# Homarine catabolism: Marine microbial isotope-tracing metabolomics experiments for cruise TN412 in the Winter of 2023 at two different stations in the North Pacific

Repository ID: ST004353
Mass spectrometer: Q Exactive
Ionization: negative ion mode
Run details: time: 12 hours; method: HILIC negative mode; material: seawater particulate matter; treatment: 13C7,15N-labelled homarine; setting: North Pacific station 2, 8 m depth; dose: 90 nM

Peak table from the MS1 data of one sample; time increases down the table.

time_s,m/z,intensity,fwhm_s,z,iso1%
607,136.877,2.3e5,24,-,-
607,335.017,1.4e5,11,-,-
607,333.019,1.4e5,12,-,-
607,174.828,9.9e4,17,-,-
607,132.899,4.4e4,18,-,-
607,150.950,4.3e4,8,-,-
608,170.833,3.6e5,25,-,-
608,138.874,2.3e5,28,-,-
608,140.872,7.8e4,23,-,-
608,184.927,7.8e4,14,-,-
608,254.096,6.2e4,12,-,-
609,93.033,1.8e5,33,-,-
609,137.891,4.4e4,9,-,-
610,136.891,2.1e5,44,-,-
612,61.017,4.0e5,10,-,-
612,131.889,3.5e5,6,-,-
612,129.892,3.4e5,6,-,-
612,215.033,8.0e4,12,-,-
613,208.934,3.0e5,25,-,-
613,210.931,1.3e5,23,-,-
613,187.097,8.1e4,13,-,-
613,211.912,6.0e4,25,-,-
614,61.017,2.3e5,6,-,-
614,135.894,8.7e4,33,-,-
615,159.905,2.0e5,26,-,-
616,174.839,2.1e5,14,-,-
616,156.997,6.6e4,11,-,-
616,245.086,5.5e4,11,-,-
616,61.004,5.4e4,23,-,-
616,170.913,4.5e4,30,-,-
617,248.925,5.3e4,6,-,-
617,61.027,5.2e4,20,-,-
617,168.916,4.8e4,38,-,-
618,61.001,2.9e5,26,-,-
618,172.841,1.6e5,13,-,-
618,74.961,1.3e5,12,-,-
618,174.067,5.5e4,12,-,-
618,185.083,5.4e4,12,-,-
618,139.050,5.1e4,14,-,-
618,164.046,4.9e4,15,-,-
618,108.039,4.3e4,19,-,-
618,130.956,4.3e4,16,-,-
618,244.083,4.0e5,11,-,-
618,176.836,1.5e5,13,-,-
618,212.948,1.4e5,12,-,-
618,214.945,7.2e4,14,-,-
618,206.845,5.2e4,19,-,-
618,256.236,4.7e4,14,-,-
618,246.807,4.4e4,22,-,-
618,332.916,4.0e4,21,-,-
619,122.035,2.4e5,12,-,-
619,66.008,2.0e5,8,-,-
619,108.019,1.3e5,12,-,-
619,146.071,1.2e5,12,-,-
619,198.078,1.0e5,10,-,-
619,133.040,9.8e4,11,-,-
619,173.046,9.7e4,7,-,-
619,125.035,8.5e4,28,-,-
619,214.082,8.5e4,10,-,-
619,202.073,8.1e4,11,-,-
619,161.082,7.8e4,12,-,-
619,134.071,7.7e4,7,-,-
619,190.073,6.6e4,14,-,-
619,183.067,6.5e4,16,-,-
619,201.078,6.4e4,16,-,-
619,225.089,6.3e4,12,-,-
619,200.094,6.1e4,13,-,-
619,166.062,5.7e4,13,-,-
619,156.056,5.4e4,15,-,-
619,174.078,5.2e4,12,-,-
619,151.062,5.0e4,16,-,-
619,135.883,5.0e4,20,-,-
619,228.089,4.5e4,15,-,-
619,61.005,4.4e4,13,-,-
619,186.850,4.3e4,19,-,-
620,312.909,8.2e4,23,-,-
620,150.886,7.4e4,24,-,-
620,188.847,5.9e4,17,-,-
620,314.906,4.6e4,13,-,-
621,112.922,3.1e5,19,-,-
621,124.051,1.8e5,10,-,-
621,286.912,6.9e4,34,-,-
621,224.812,6.8e4,13,-,-
621,186.882,4.6e4,29,-,-
621,190.845,4.3e4,10,-,-
622,136.880,5.4e4,19,-,-
622,191.093,4.4e4,15,-,-
623,61.017,1.3e5,8,-,-
624,121.051,4.0e5,11,-,-
624,89.013,1.5e5,9,-,-
624,144.056,1.5e5,10,-,-
624,96.056,1.2e5,10,-,-
624,146.035,9.2e4,13,-,-
624,135.055,7.1e4,14,-,-
624,119.060,6.1e4,14,-,-
624,165.077,5.7e4,18,-,-
624,115.029,5.6e4,27,-,-
624,150.030,5.1e4,25,-,-
624,188.057,4.7e4,11,-,-
624,138.030,4.0e4,19,-,-
625,80.964,3.2e5,51,-,-
625,136.051,3.0e5,16,-,-
625,68.013,2.9e5,17,-,-
625,122.035,2.4e5,6,-,-
625,150.066,2.0e5,9,-,-
625,147.067,1.6e5,13,-,-
625,95.024,1.5e5,17,-,-
625,116.024,1.5e5,9,-,-
625,173.083,1.2e5,14,-,-
625,189.078,1.1e5,13,-,-
625,172.062,1.0e5,11,-,-
625,104.024,7.1e4,13,-,-
625,140.046,5.7e4,12,-,-
625,133.059,5.1e4,18,-,-
626,172.028,7.5e4,13,-,-
626,80.024,5.3e4,9,-,-
626,135.030,4.7e4,15,-,-
627,196.065,9.0e4,51,-,-
627,330.919,8.1e4,25,-,-
627,188.879,6.9e4,11,-,-
627,152.883,6.0e4,33,-,-
627,258.921,4.4e4,21,-,-
628,208.843,4.4e4,16,-,-
629,232.925,5.4e4,28,-,-
629,204.825,4.5e4,8,-,-
630,246.057,3.1e5,63,-,-
631,198.954,5.8e4,35,-,-
631,155.011,4.2e4,8,-,-
633,76.987,1.0e5,19,-,-
633,164.046,5.1e4,9,-,-
634,120.056,3.9e5,8,1,5
634,121.051,3.9e5,8,-,-
634,130.040,3.8e5,8,1,7
634,131.035,3.5e5,8,-,-
634,148.051,3.3e5,8,-,-
634,68.013,3.2e5,5,-,-
634,66.009,3.0e5,4,-,-
634,122.035,3.0e5,8,-,-
634,133.051,3.0e5,8,-,-
634,163.062,3.0e5,10,-,-
634,134.035,3.0e5,10,-,-
634,82.040,2.9e5,4,-,-
634,159.067,2.8e5,9,-,-
634,171.067,2.8e5,7,-,-
634,118.040,2.7e5,8,-,-
634,157.051,2.7e5,8,-,-
634,110.035,2.7e5,4,-,-
634,107.024,2.5e5,8,-,-
634,90.009,2.4e5,8,-,-
634,65.997,2.3e5,4,-,-
634,82.029,2.1e5,4,-,-
634,186.078,2.1e5,8,-,-
634,147.067,2.1e5,11,-,-
634,93.008,2.1e5,8,-,-
634,124.051,2.0e5,8,-,-
634,95.024,1.9e5,4,-,-
634,175.062,1.7e5,8,-,-
634,108.019,1.6e5,4,-,-
634,138.066,1.4e5,4,-,-
634,125.035,1.4e5,4,-,-
634,98.024,1.4e5,10,-,-
634,248.053,1.4e5,61,-,-
634,198.078,1.3e5,7,-,-
634,177.078,1.3e5,8,-,-
634,149.046,1.3e5,8,-,-
634,189.078,1.2e5,8,-,-
634,173.083,1.2e5,8,-,-
634,111.019,1.2e5,7,-,-
634,121.040,1.1e5,7,-,-
634,162.066,1.1e5,8,-,-
634,172.062,1.1e5,8,-,-
634,111.055,1.1e5,8,-,-
634,104.024,1.0e5,5,-,-
634,152.046,9.8e4,4,-,-
634,160.051,9.6e4,8,-,-
634,187.062,9.0e4,11,-,-
634,134.071,8.9e4,4,-,-
634,161.082,8.8e4,8,-,-
634,161.046,8.6e4,8,-,-
634,67.029,8.3e4,8,-,-
634,184.062,8.2e4,8,-,-
634,96.008,8.2e4,7,-,-
634,172.028,8.0e4,8,-,-
634,135.067,7.6e4,21,-,-
634,98.035,7.2e4,4,-,-
634,108.056,7.1e4,11,-,-
634,190.073,7.1e4,7,-,-
634,84.019,7.0e4,9,-,-
634,151.062,6.8e4,4,-,-
634,158.046,6.7e4,5,-,-
634,210.078,6.3e4,9,-,-
634,137.046,6.2e4,6,-,-
634,127.050,6.0e4,20,-,-
634,135.030,6.0e4,4,-,-
634,162.078,5.9e4,7,-,-
634,120.019,5.8e4,13,-,-
634,160.062,5.6e4,9,-,-
634,143.035,5.2e4,6,-,-
634,123.019,5.0e4,25,-,-
634,139.050,4.8e4,11,-,-
634,113.035,4.4e4,8,-,-
634,191.057,4.3e4,12,-,-
634,174.067,4.3e4,8,-,-
634,158.071,4.2e4,34,-,-
634,138.030,4.1e4,12,-,-
635,94.956,1.1e5,57,-,-
635,142.040,4.6e4,13,-,-
635,169.051,4.3e4,14,-,-
638,162.838,2.4e5,6,-,-
638,160.841,1.6e5,7,-,-
641,110.925,4.2e5,35,-,-
645,253.093,1.8e5,14,-,-
646,292.070,4.0e4,12,-,-
649,132.867,1.2e5,6,-,-
649,61.001,1.2e5,4,-,-
649,119.024,1.1e5,8,-,-
649,128.899,1.1e5,9,-,-
649,134.864,7.6e4,4,-,-
649,158.046,5.8e4,10,-,-
649,179.057,5.8e4,6,-,-
649,135.055,5.3e4,9,-,-
649,225.089,5.2e4,7,-,-
649,191.093,4.4e4,14,-,-
650,70.945,3.8e5,14,-,-
650,61.017,9.5e4,8,-,-
651,76.987,8.8e4,7,-,-
652,66.009,1.4e5,11,-,-
653,217.048,2.1e5,11,-,-
653,181.071,5.1e4,10,-,-
655,112.984,1.5e5,18,-,-
656,219.045,8.0e4,11,-,-
657,167.012,4.7e4,20,-,-
660,135.029,4.0e5,10,-,-
660,68.013,2.9e5,4,-,-
660,122.035,2.6e5,5,-,-
660,66.009,2.5e5,4,-,-
660,65.997,2.4e5,4,-,-
660,110.035,2.0e5,5,-,-
660,107.024,1.8e5,5,-,-
660,82.029,1.8e5,4,-,-
660,124.051,1.6e5,6,-,-
660,82.040,1.6e5,4,-,-
660,69.008,1.6e5,5,-,-
660,95.024,1.5e5,4,-,-
660,108.019,1.4e5,4,-,-
660,86.024,1.1e5,4,-,-
660,125.035,1.1e5,4,-,-
660,80.024,9.5e4,4,-,-
660,172.028,9.2e4,5,-,-
660,121.040,9.1e4,5,-,-
660,104.024,8.6e4,5,-,-
660,172.062,8.5e4,6,-,-
660,96.008,7.1e4,4,-,-
660,152.046,7.0e4,4,-,-
660,67.029,6.5e4,6,-,-
660,131.001,4.3e4,4,-,-
660,162.078,4.2e4,4,-,-
661,68.995,5.4e4,33,-,-
661,340.963,4.3e4,8,-,-
662,338.966,4.8e4,8,-,-
662,246.047,4.6e4,9,-,-
663,167.078,6.8e4,8,-,-
665,96.921,3.5e5,4,-,-
665,78.918,1.9e5,26,-,-
665,179.056,7.0e4,5,-,-
665,200.094,6.6e4,6,-,-
666,89.969,1.4e5,16,-,-
666,203.056,4.5e4,10,-,-
667,87.971,2.7e5,12,-,-
667,838.006,4.5e4,10,-,-
668,76.987,1.2e5,4,-,-
668,125.945,7.5e4,13,-,-
669,193.979,1.9e5,15,-,-
669,123.948,7.9e4,10,-,-
669,329.483,6.5e4,7,-,-
669,106.922,6.0e4,9,-,-
669,328.484,5.1e4,13,-,-
669,91.966,4.8e4,7,-,-
669,246.982,4.2e4,13,-,-
669,464.987,4.1e4,8,-,-
669,299.986,4.1e4,8,-,-
670,87.971,3.3e5,6,-,-
670,140.975,3.0e5,14,-,-
670,197.973,1.3e5,9,-,-
670,144.969,1.1e5,12,-,-
670,303.980,5.5e4,13,-,-
670,354.986,5.4e4,10,-,-
670,250.976,4.5e4,10,-,-
670,330.482,4.1e4,16,-,-
671,195.976,2.9e5,13,-,-
671,301.983,7.8e4,13,-,-
671,63.991,5.3e4,19,-,-
671,462.990,5.3e4,7,-,-
672,142.972,3.0e5,15,-,-
672,184.007,2.6e5,41,-,-
672,74.939,2.4e5,21,-,-
672,117.018,2.3e5,24,-,-
672,89.969,2.1e5,7,-,-
672,87.008,1.2e5,50,-,-
672,108.919,6.7e4,11,-,-
672,355.985,5.2e4,11,-,-
672,250.049,4.3e4,30,-,-
672,114.919,1.3e5,40,-,-
672,356.983,5.1e4,13,-,-
673,112.998,1.0e5,31,-,-
674,68.995,5.0e4,13,-,-
675,92.959,2.6e5,6,-,-
675,112.984,2.0e5,26,-,-
675,118.050,7.9e4,7,-,-
675,236.114,6.9e4,9,-,-
675,179.093,4.3e4,9,-,-
676,126.903,1.8e5,26,-,-
676,286.106,1.5e5,8,-,-
676,288.103,4.1e4,7,-,-
677,148.863,1.8e5,12,-,-
677,108.936,8.9e4,7,-,-
677,210.931,8.0e4,5,-,-
678,115.003,2.7e5,4,-,-
678,159.905,1.5e5,6,-,-
678,206.845,1.5e5,3,-,-
678,188.879,1.3e5,3,-,-
678,170.913,1.1e5,5,-,-
678,208.934,1.1e5,7,-,-
678,186.882,9.6e4,4,-,-
678,168.916,8.3e4,6,-,-
678,214.859,7.0e4,4,-,-
678,212.862,5.0e4,3,-,-
678,93.960,5.0e4,9,-,-
678,140.046,4.8e4,19,-,-
678,201.078,4.7e4,18,-,-
679,122.035,2.5e5,11,-,-
679,94.956,1.8e5,7,-,-
679,88.003,1.7e5,31,-,-
679,124.051,1.3e5,6,-,-
679,84.019,8.7e4,7,-,-
679,162.838,8.4e4,5,-,-
679,182.929,8.2e4,4,-,-
679,132.867,5.6e4,12,-,-
679,215.033,5.5e4,8,-,-
679,312.130,4.6e4,4,-,-
679,94.040,4.4e4,15,-,-
680,61.017,2.7e5,4,-,-
680,80.916,1.8e5,14,-,-
680,150.950,1.1e5,5,-,-
680,197.807,7.1e4,5,-,-
680,61.027,6.2e4,5,-,-
680,176.825,5.7e4,14,-,-
680,72.992,4.7e4,19,-,-
680,208.940,4.0e4,6,-,-
681,172.829,4.1e5,8,-,-
681,174.828,1.5e5,8,-,-
682,71.013,1.9e5,9,-,-
682,157.123,1.1e5,28,-,-
683,85.028,1.7e5,13,-,-
683,190.942,4.7e4,9,-,-
684,166.054,3.8e5,86,-,-
684,100.984,9.9e4,16,-,-
684,61.003,8.3e4,6,-,-
684,80.964,4.3e5,9,-,-
684,123.901,4.3e4,22,-,-
686,124.051,1.3e5,9,-,-
686,119.060,4.4e4,17,-,-
687,121.040,9.9e4,22,-,-
687,144.056,9.9e4,12,-,-
688,115.039,9.7e4,21,-,-
688,203.093,4.5e4,8,-,-
689,192.972,7.1e4,17,-,-
691,76.990,2.4e5,18,-,-
692,243.099,9.0e4,11,-,-
692,173.977,4.0e4,37,-,-
692,154.061,4.0e4,8,-,-
693,95.975,1.3e5,25,-,-
693,61.027,7.1e4,40,-,-
693,61.004,6.4e4,16,-,-
694,88.039,1.6e5,10,-,-
695,237.124,7.2e4,62,-,-
695,125.003,5.4e4,8,-,-
695,61.037,4.0e4,10,-,-
697,61.017,3.7e5,6,-,-
697,318.096,1.9e5,11,-,-
697,214.081,1.4e5,37,-,-
697,124.050,1.1e5,4,-,-
697,256.096,7.4e4,11,-,-
698,171.006,2.6e5,9,-,-
698,79.956,8.8e4,12,-,-
699,71.013,3.9e5,10,-,-
699,197.021,5.5e4,10,-,-
699,135.970,4.2e4,31,-,-
700,115.075,2.7e5,53,-,-
701,105.045,2.8e5,29,-,-
701,255.233,1.4e5,219,-,-
701,77.968,7.9e4,20,-,-
701,192.951,5.6e4,7,-,-
701,152.970,5.3e4,17,-,-
701,165.040,5.1e4,23,-,-
701,84.027,4.7e4,9,-,-
701,79.029,4.6e4,9,-,-
702,96.976,2.8e5,17,-,-
702,208.934,2.7e5,10,-,-
702,116.927,2.2e5,30,-,-
